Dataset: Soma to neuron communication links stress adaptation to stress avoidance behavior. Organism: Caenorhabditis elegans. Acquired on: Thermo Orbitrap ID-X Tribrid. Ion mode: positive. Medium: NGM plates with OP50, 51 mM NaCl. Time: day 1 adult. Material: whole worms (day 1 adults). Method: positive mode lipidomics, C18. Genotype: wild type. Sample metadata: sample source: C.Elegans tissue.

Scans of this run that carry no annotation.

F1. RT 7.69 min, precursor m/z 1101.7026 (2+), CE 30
strong (>30%): 166.1589 1083.7206 1084.2134
medium (5-30%): 184.1700 184.3161 211.2806 219.7231 474.6861 497.0585 1084.7198

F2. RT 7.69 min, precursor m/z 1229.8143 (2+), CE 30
strong (>30%): 184.0736
medium (5-30%): 250.1338 457.1569 2347.6250

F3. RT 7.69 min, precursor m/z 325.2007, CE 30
strong (>30%): 57.7133 81.5001 222.5647 230.6741 279.8564

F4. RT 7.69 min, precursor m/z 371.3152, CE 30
strong (>30%): 50.1716 51.6622 56.5770 68.9505 111.0440 129.0544 154.5516 161.2281 172.3344 268.4985

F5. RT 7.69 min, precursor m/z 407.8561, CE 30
strong (>30%): 123.1167 212.0517 215.9597 218.8535

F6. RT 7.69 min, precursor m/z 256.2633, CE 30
strong (>30%): 256.2630
medium (5-30%): 79.9630 84.9596 112.1471 194.0098

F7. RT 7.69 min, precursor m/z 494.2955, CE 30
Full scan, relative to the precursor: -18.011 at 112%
strong (>30%): 79.0024 82.9552 173.1440 205.2555 262.3117 298.7070 350.8969 404.0773 425.3439 471.2316

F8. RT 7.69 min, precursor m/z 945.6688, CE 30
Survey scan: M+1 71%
strong (>30%): 184.0732
medium (5-30%): 300.0146 524.3195 526.3284
weak (<5%): 103.9439 181.0268 301.0155 302.0132

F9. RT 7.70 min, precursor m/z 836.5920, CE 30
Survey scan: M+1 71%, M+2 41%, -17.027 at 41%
strong (>30%): 184.0731
weak (<5%): 95.1011 124.9999 463.4165

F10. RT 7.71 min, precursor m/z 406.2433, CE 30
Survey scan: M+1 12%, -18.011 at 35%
strong (>30%): 57.1099 69.6795 81.7668 86.3762 88.1126 101.2587 118.2539 260.7036

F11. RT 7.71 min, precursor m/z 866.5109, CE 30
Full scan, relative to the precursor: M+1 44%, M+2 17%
strong (>30%): 162.9563 184.0737 808.4369
medium (5-30%): 94.9532 146.8600 224.9114 410.3346

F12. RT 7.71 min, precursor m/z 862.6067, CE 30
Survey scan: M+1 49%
strong (>30%): 184.0731
weak (<5%): 173.0709 235.9368 387.6908 804.5451

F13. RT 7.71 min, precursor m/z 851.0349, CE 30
strong (>30%): 146.9816 667.4692 668.4727
medium (5-30%): 791.4621 792.4638
weak (<5%): 119.0853 184.0734 487.2180 489.2397 645.4896

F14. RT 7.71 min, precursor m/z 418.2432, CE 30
strong (>30%): 57.8450 103.6304 113.1816 156.5122 351.9637

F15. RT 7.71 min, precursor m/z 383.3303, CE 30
strong (>30%): 383.3307
medium (5-30%): 205.0366 339.1025 371.8124

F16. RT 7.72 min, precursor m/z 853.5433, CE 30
strong (>30%): 184.0732
medium (5-30%): 146.9816 185.0767 669.4786 670.4820
weak (<5%): 184.0520 355.3408 406.7810 607.8771 794.4745

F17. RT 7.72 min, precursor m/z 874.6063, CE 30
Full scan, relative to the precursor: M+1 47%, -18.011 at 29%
strong (>30%): 184.0730
medium (5-30%): 97.6335 99.0184 133.8394 212.2799 247.4480

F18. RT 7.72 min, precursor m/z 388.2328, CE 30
strong (>30%): 88.1119
medium (5-30%): 50.7555 98.9346 114.8053 146.5649

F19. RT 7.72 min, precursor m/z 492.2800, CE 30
strong (>30%): 102.1278 123.0802 142.0946 297.6785 341.1980

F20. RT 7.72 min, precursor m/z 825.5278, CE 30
strong (>30%): 146.9817 184.0731 643.4706
medium (5-30%): 185.0773 617.4419 621.4868 767.4664
weak (<5%): 135.9660 215.0031 280.7056

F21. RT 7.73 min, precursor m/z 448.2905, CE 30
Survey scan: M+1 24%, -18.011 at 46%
strong (>30%): 88.1120 97.0649 113.0595 131.1722 312.8417 394.3801

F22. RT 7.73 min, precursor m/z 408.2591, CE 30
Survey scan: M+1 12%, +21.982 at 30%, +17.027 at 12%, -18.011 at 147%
strong (>30%): 50.9490 99.0434 146.0683 169.1748 187.9642 199.0256

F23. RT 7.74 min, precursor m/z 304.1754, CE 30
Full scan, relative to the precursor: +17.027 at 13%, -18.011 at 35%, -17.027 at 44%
strong (>30%): 73.0377 116.0886 147.4779

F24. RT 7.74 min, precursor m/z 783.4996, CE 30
strong (>30%): 184.0740
medium (5-30%): 124.4548 509.6760

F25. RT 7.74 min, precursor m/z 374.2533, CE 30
strong (>30%): 88.1113 231.2703 338.9021

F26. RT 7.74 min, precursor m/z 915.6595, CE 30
strong (>30%): 137.3769 184.0739 303.6752 434.8398

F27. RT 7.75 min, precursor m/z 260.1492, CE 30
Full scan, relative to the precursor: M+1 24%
strong (>30%): 55.1201 67.2691 73.0556 73.8031 101.1251 125.1788 153.7200 197.5024

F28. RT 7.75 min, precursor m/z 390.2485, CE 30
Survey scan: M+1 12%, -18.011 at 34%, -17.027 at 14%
strong (>30%): 149.0230
medium (5-30%): 74.0962 102.1281 167.0346 350.9034 350.9666

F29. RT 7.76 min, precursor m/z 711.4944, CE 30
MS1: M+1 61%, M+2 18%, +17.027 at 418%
strong (>30%): 119.0850 183.8922 205.1486 247.2495

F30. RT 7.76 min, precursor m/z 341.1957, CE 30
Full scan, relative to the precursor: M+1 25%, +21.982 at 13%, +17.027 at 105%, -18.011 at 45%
strong (>30%): 100.7367 209.0804

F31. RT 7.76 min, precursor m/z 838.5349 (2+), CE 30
strong (>30%): 184.0731
medium (5-30%): 185.0774 526.3215 637.3826 655.4720 667.4709 779.4557 1087.4833
weak (<5%): 361.8431 643.4738

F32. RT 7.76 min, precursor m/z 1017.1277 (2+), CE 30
strong (>30%): 166.1587 999.1382 999.6420
medium (5-30%): 216.1237 467.3090 1000.1462 1017.1375 1133.7373 1832.1156 1833.1366

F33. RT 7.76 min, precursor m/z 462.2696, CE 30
strong (>30%): 50.9080 88.1123 99.0443 102.1273

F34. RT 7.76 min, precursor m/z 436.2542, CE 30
strong (>30%): 149.0231
medium (5-30%): 71.0857 141.2951 167.0330

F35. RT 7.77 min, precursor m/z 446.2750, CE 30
strong (>30%): 76.0351 88.1119 119.8709 159.1925

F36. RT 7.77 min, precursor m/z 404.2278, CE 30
strong (>30%): 52.9033 53.9081 54.0238 88.1120

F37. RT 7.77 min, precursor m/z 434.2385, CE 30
strong (>30%): 72.0220 74.6576 93.1755 99.0444 104.2364 246.5585 421.3880

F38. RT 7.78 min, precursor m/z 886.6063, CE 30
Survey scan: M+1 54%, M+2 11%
strong (>30%): 184.0731
medium (5-30%): 367.7862
weak (<5%): 188.8580 431.7726 526.3265 607.5270

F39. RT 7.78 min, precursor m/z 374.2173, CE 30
strong (>30%): 62.4103 74.0966 75.5293 86.8492 119.6098 167.1974

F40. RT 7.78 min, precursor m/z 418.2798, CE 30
strong (>30%): 76.1789 88.1118 98.1621 110.2779 214.7868 238.4675 239.4567 244.8845 275.4186

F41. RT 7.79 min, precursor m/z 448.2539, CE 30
strong (>30%): 59.9649 88.1120 97.0653
medium (5-30%): 187.9794

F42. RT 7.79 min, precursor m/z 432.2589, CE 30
strong (>30%): 71.1272 88.1120 107.0952 127.3083 183.2062
medium (5-30%): 53.7557 54.2494 72.1999

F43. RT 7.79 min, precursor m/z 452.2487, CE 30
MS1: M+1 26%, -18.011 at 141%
strong (>30%): 51.2016 55.0271 75.2896 203.3947 231.8250

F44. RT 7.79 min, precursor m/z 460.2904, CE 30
strong (>30%): 59.0603 124.8928 157.9920 159.0648 329.9900 383.3167

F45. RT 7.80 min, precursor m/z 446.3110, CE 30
strong (>30%): 56.9940 88.1117 97.0646 110.9868 235.0904

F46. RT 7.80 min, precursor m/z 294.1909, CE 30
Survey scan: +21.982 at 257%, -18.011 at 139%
strong (>30%): 111.6809 146.6499 190.0091

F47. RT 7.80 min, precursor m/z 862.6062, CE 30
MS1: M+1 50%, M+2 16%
strong (>30%): 184.0732
weak (<5%): 117.8410 127.0375 244.2832 397.9572 804.5621

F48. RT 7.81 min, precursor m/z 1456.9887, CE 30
strong (>30%): 184.0728
medium (5-30%): 304.2814 397.2730 467.2967 571.2653 1423.0597

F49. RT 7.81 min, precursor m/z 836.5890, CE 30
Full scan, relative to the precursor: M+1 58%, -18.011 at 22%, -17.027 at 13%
strong (>30%): 184.0731
weak (<5%): 125.0000 173.8279 184.0521 185.0773

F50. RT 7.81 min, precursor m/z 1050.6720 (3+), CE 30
strong (>30%): 1050.6755
medium (5-30%): 216.1226 284.1855 285.1833 385.2705 485.2861 567.3666 768.4650 978.9752 1482.9208

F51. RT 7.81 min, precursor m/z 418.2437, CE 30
strong (>30%): 74.0966 88.1118 104.8966 314.3760

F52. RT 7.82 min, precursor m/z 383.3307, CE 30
strong (>30%): 82.9899 109.1013 154.8475 383.3307

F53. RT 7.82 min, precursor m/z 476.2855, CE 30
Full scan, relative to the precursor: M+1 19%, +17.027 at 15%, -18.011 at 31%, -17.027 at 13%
strong (>30%): 53.1544 56.7301 57.0335 60.5776 297.6880

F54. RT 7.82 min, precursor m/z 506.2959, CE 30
strong (>30%): 64.1812 72.6045 88.1117 99.0437 377.0179

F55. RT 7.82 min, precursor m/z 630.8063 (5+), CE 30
strong (>30%): 334.7277 413.4971 531.0472 568.3671 630.8066 852.9964

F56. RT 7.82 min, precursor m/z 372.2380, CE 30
strong (>30%): 58.5957 88.1121 180.9810
medium (5-30%): 56.4513 65.7019 77.7987 83.2446 102.1285 226.5794

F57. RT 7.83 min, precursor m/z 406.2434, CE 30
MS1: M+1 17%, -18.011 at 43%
strong (>30%): 57.0636 83.9721 88.1120 107.9746

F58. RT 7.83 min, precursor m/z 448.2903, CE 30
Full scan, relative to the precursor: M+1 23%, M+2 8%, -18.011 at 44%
strong (>30%): 88.1120 97.5055 124.6787 157.1249 260.1244

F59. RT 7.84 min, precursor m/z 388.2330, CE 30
strong (>30%): 88.1121
medium (5-30%): 55.7869 59.5926 64.5294 65.3090 112.5889 135.9666

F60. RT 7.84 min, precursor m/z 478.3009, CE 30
strong (>30%): 88.1118
medium (5-30%): 97.0646 155.9418 178.8761
